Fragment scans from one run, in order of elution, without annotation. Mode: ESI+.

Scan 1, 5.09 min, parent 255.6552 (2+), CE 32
84.0443 26
86.0964 53
110.0714 54
156.0770 100
196.1453 17
196.9208 22
197.1287 35
246.6510 42
247.1523 16
269.1603 31

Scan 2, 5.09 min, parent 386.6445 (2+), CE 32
70.0656 27
72.0810 100
84.0447 72
86.0970 28
102.0555 53
110.0717 88
148.0611 38
227.1399 52
364.6303 43
367.1456 28

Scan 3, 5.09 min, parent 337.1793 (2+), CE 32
84.0809 68
86.0970 34
110.0714 65
111.7624 34
129.1024 39
218.8680 100
258.8643 44
308.8992 39
322.9142 64
592.0054 32

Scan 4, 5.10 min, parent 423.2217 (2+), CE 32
70.0652 100
71.0689 18
72.0808 11
86.0966 12
87.0553 25
88.0395 14
110.0719 11
229.1541 22
230.1567 16
616.2864 15

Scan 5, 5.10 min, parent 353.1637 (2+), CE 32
75.1723 27
110.0704 31
353.1609 100

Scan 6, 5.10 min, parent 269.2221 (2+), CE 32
58.0654 22
81.0700 49
84.0805 31
99.0807 38
112.1125 55
211.1779 20
251.7042 33
260.2155 32
260.7099 75
269.2227 100

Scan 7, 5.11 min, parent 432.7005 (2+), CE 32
70.0652 10
86.0966 7
87.0555 8
110.0714 10
187.0708 7
201.1236 26
204.0985 14
376.1584 16
424.1905 8
432.7003 100

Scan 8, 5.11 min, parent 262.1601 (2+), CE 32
84.0808 100
189.6316 18
198.6362 44
199.1275 21
207.6416 53
221.6388 42
230.6434 49
244.1487 43
248.8978 20
253.1553 29

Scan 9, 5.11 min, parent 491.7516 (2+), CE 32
70.0653 22
72.0809 32
84.0809 24
86.0964 16
110.0714 17
116.0706 100
129.1024 49
156.0772 15
171.1486 16
867.4719 19

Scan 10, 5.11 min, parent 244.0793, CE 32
61.0218 3
85.0279 11
181.9140 5
185.0782 4
185.9064 5
215.9585 3
226.0673 10
229.9301 8
244.0778 100

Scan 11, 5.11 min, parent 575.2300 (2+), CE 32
84.0444 41
84.0808 47
86.0963 25
110.0715 100
129.1028 50
130.0493 28
136.0756 39
147.0770 39
310.1389 18
571.0231 29

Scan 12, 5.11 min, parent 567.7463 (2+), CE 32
84.0447 5
86.0965 6
110.0716 14
474.2290 5
489.2392 14
489.7406 6
530.7797 10
545.7776 100
546.2792 41
567.7513 21

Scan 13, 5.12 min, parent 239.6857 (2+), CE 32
131.1185 17
181.9163 18
213.1629 26
222.1677 68
222.6687 17
224.9673 19
225.0471 100
226.0449 13
227.0231 29
230.6799 20

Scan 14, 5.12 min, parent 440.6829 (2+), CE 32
84.0447 17
86.0967 16
110.0720 29
254.1251 20
364.1194 16
375.1399 15
384.1393 16
431.6777 32
432.1746 23
440.6829 100

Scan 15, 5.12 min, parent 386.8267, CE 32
70.0652 43
72.0810 36
84.0444 32
84.0809 59
86.0970 31
110.0717 100
112.1138 36
129.1025 55
302.7963 42
375.1972 38

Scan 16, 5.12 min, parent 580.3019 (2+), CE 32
84.0441 56
84.0804 50
86.0965 56
101.0708 31
110.0713 100
129.1023 79
130.0498 29
147.0767 40
226.1166 27
571.2969 47

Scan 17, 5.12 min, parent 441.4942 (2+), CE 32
70.0652 15
72.0808 76
84.0814 16
110.0714 85
156.0766 59
187.1078 16
302.7955 12
335.1691 100
375.1409 14
431.6772 16

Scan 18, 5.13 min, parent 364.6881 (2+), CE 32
65.5854 15
70.0654 100
84.0440 19
84.0805 30
87.0553 21
110.0705 19
129.1380 26
229.1560 22
336.9298 17
500.2153 29

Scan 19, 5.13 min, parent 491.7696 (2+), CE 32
70.0652 17
84.0809 22
86.0966 14
116.0707 100
129.1024 45
240.1344 11
420.2405 16
434.2369 12
491.7693 41
867.4692 17

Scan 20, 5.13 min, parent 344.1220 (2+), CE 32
88.0394 93
110.0716 95
130.0653 100
159.0923 50
188.0704 46
253.0929 51
305.5972 22
312.1142 20
321.1201 44
368.1224 25

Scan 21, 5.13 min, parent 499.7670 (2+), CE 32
70.0652 24
84.0445 30
84.0808 30
86.0964 79
110.0714 50
116.0705 100
129.1021 38
499.7622 29
643.2786 35
883.4626 16

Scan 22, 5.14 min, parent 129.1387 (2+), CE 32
58.0656 9
83.0689 11
84.0444 100
84.0809 56
112.1121 56
113.0190 17
115.0146 99
127.0350 19
129.1383 38
133.0264 11

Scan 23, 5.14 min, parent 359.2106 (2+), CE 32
72.0807 91
84.0439 78
84.0804 100
86.0961 62
120.0809 66
129.1017 90
147.0763 89
172.9523 65
302.8136 65
313.0576 66

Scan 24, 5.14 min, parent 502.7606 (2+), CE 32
70.0653 12
84.0810 10
86.0965 18
110.0712 15
116.0708 42
129.1024 27
431.2303 15
445.2303 18
502.7610 100
861.4637 8

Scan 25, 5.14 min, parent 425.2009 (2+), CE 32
60.0446 42
70.0648 24
72.0809 39
84.0444 35
84.0808 43
86.0961 46
110.0712 100
129.1021 46
186.1232 20
419.2287 42

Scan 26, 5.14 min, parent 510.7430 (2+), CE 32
84.0809 7
110.0710 7
129.1025 8
164.0824 7
396.6666 9
439.2153 13
453.2103 7
462.2160 20
501.7390 10
510.7438 100

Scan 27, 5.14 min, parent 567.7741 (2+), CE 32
84.0442 12
84.0809 12
86.0966 12
110.0713 19
112.1121 10
129.1394 8
489.2391 14
530.7645 13
545.7788 100
546.2803 52

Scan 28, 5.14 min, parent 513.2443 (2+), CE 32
84.0441 44
84.0804 38
110.0712 73
129.1024 52
130.0496 34
147.0768 37
465.2238 34
504.7397 31
513.2448 100
1004.5150 72

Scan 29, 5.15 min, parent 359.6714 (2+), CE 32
70.0650 76
72.0808 100
84.0449 86
84.0806 68
86.0974 67
110.0715 62
129.1026 85
218.0226 67
300.6256 62
304.6958 61

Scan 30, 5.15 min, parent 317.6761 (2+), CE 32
84.0445 17
110.0715 24
130.0502 44
153.0405 13
156.0771 20
203.6287 17
294.6721 41
295.1732 13
317.6764 100
350.2341 13

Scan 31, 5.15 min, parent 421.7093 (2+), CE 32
70.0652 100
84.0448 22
84.0801 19
86.0968 21
88.0395 19
110.0705 49
129.1030 29
213.1230 49
229.1565 23
399.2350 44

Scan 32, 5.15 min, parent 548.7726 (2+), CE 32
84.0443 54
84.0811 31
86.0965 70
110.0714 100
129.1017 30
136.0757 25
147.0773 25
186.1232 31
201.1240 52
548.7667 36

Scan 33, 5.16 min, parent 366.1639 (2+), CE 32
70.0651 33
72.0808 73
84.0445 96
102.0551 52
112.0871 25
130.0503 29
154.0499 100
235.1069 42
433.2045 97
542.2560 32

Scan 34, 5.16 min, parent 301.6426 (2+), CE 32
70.0652 33
72.0809 46
84.0444 87
85.0285 47
102.0551 31
154.0499 70
235.1073 47
286.1499 29
304.1614 100
413.2136 58

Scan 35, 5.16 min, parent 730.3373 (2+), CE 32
110.0713 18
129.1023 8
130.0504 6
147.0769 12
161.0926 6
189.0880 7
657.3029 6
687.3300 9
730.3448 100
936.4968 8

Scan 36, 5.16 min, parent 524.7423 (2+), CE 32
84.0445 19
84.0808 20
86.0965 21
110.0715 42
129.1022 23
130.0507 9
136.0760 18
147.0779 10
509.7355 9
524.7425 100

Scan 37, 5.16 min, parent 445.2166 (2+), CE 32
70.0292 22
72.0808 100
84.0448 58
84.0813 39
86.0966 36
101.0710 26
110.0718 64
129.1029 79
380.6925 27
445.2167 42

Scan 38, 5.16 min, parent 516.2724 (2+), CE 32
84.0444 33
84.0808 28
102.0550 37
129.1023 59
140.0708 31
261.1555 25
332.1928 41
431.2603 24
507.2672 100
507.7678 43

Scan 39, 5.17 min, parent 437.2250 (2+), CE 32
70.0651 30
84.0444 21
110.0718 66
222.6578 23
287.1752 22
336.6758 41
393.2232 100
415.2275 34
415.7299 22
437.2197 78

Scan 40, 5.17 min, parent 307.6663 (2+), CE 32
70.0653 100
86.0964 5
88.0395 10
219.6090 7
229.1555 13
255.1082 20
272.1356 18
358.1818 10
386.1778 68
387.1837 11

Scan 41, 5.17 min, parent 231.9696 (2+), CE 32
85.0285 100
86.0964 14
117.0741 12
118.0753 19
143.0710 16
173.0803 31
183.9120 42
199.9436 14
201.9240 14
217.9538 19

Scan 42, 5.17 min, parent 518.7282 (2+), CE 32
84.0442 29
84.0808 47
86.0964 100
110.0714 70
116.0716 17
129.1023 71
225.0955 22
512.9166 17
643.2816 58
756.3626 19

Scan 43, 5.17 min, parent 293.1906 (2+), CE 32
81.0700 10
102.0913 52
123.1170 40
145.0496 14
193.1386 100
193.6405 17
202.1076 58
293.1908 75
302.1956 13
402.2127 9

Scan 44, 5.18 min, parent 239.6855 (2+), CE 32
89.0598 100
131.1190 13
133.0863 53
181.9186 10
213.1622 14
222.1691 24
224.9695 12
225.0492 58
226.0484 14
227.0243 18

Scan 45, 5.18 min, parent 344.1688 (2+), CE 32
84.0809 15
86.0962 25
88.0396 21
110.0715 13
116.0716 11
201.1240 100
229.1191 31
266.1754 12
321.1817 19
368.2392 11

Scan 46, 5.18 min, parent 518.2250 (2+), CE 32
72.0809 28
84.0447 39
84.0812 60
86.0967 99
110.0718 86
116.0711 33
129.1023 100
468.1947 24
509.7249 30
643.2798 30

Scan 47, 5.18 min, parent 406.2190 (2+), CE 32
86.0964 35
110.0714 44
141.1026 8
183.1130 8
201.1233 100
229.1180 11
266.1611 8
284.1711 13
406.2173 14
583.3207 31

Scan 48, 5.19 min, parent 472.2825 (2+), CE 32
70.0654 16
72.0809 30
84.0807 27
86.0965 100
110.0716 19
129.1023 38
147.0767 24
185.1649 89
213.1600 37
731.4052 41

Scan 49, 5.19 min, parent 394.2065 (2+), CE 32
70.0653 7
86.0965 26
88.0394 9
141.1028 7
183.1138 7
201.1235 100
229.1185 12
460.2256 12
559.2941 37
560.2928 9

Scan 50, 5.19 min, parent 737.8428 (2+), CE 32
129.1026 9
185.0923 19
213.0869 8
552.2989 7
576.3102 7
609.8100 5
691.3287 6
715.8514 100
716.3430 61
716.8210 16

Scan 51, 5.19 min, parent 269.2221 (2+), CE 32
58.0656 21
84.0809 24
112.1122 41
210.0812 22
251.7050 20
260.2151 22
260.7090 69
261.2116 22
269.2224 100
409.3063 18

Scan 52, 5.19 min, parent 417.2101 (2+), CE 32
84.0809 35
86.0967 25
110.0716 87
129.1017 27
130.0861 16
156.0767 15
201.1233 50
366.1265 32
408.2036 34
417.2097 100

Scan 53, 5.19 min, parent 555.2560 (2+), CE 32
84.0445 25
84.0810 20
86.0966 35
110.0717 66
129.1020 30
130.0501 32
147.0767 41
187.1446 41
533.2612 100
533.7628 41

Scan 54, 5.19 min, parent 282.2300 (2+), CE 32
58.0654 14
84.0805 18
112.1121 27
264.7114 22
273.7171 67
274.2169 23
282.2284 100
285.0104 14
300.0628 46
435.3191 15

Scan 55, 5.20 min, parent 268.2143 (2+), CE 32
81.0698 7
84.0805 13
99.0807 6
112.1123 18
129.1391 9
209.0783 100
250.6975 7
259.2101 6
259.7043 16
268.2148 31

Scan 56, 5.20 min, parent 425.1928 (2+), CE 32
84.0807 33
86.0965 30
110.0713 20
201.1222 15
302.6252 20
311.1365 26
367.6764 17
416.1855 28
416.6826 15
425.1964 100

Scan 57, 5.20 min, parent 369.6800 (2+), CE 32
84.0805 16
95.0606 38
110.0712 31
136.0873 67
164.0814 22
291.1437 71
291.6452 18
347.6855 100
348.1847 33
531.2906 15

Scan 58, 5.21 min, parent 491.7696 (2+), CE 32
70.0653 17
84.0809 22
86.0965 13
116.0707 100
129.1024 45
240.1346 12
420.2398 17
434.2379 11
491.7692 40
867.4675 16

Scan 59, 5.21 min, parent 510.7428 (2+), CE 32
84.0809 11
86.0966 14
110.0714 9
129.1023 10
396.6660 8
439.2110 12
453.2147 6
462.2151 16
501.7374 10
510.7442 100

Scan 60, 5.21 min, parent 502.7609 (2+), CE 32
70.0652 14
84.0809 16
86.0964 20
110.0712 9
116.0707 36
129.1023 34
431.2321 17
445.2300 14
502.7606 100
861.4641 8

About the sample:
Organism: Homo sapiens
Instrument: Thermo Q Exactive HF-X Orbitrap
Study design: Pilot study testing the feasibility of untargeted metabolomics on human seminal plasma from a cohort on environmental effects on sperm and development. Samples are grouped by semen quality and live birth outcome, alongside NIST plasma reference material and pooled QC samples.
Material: seminal plasma
Clinical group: normal semen quality
Birth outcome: Not-live birth
Run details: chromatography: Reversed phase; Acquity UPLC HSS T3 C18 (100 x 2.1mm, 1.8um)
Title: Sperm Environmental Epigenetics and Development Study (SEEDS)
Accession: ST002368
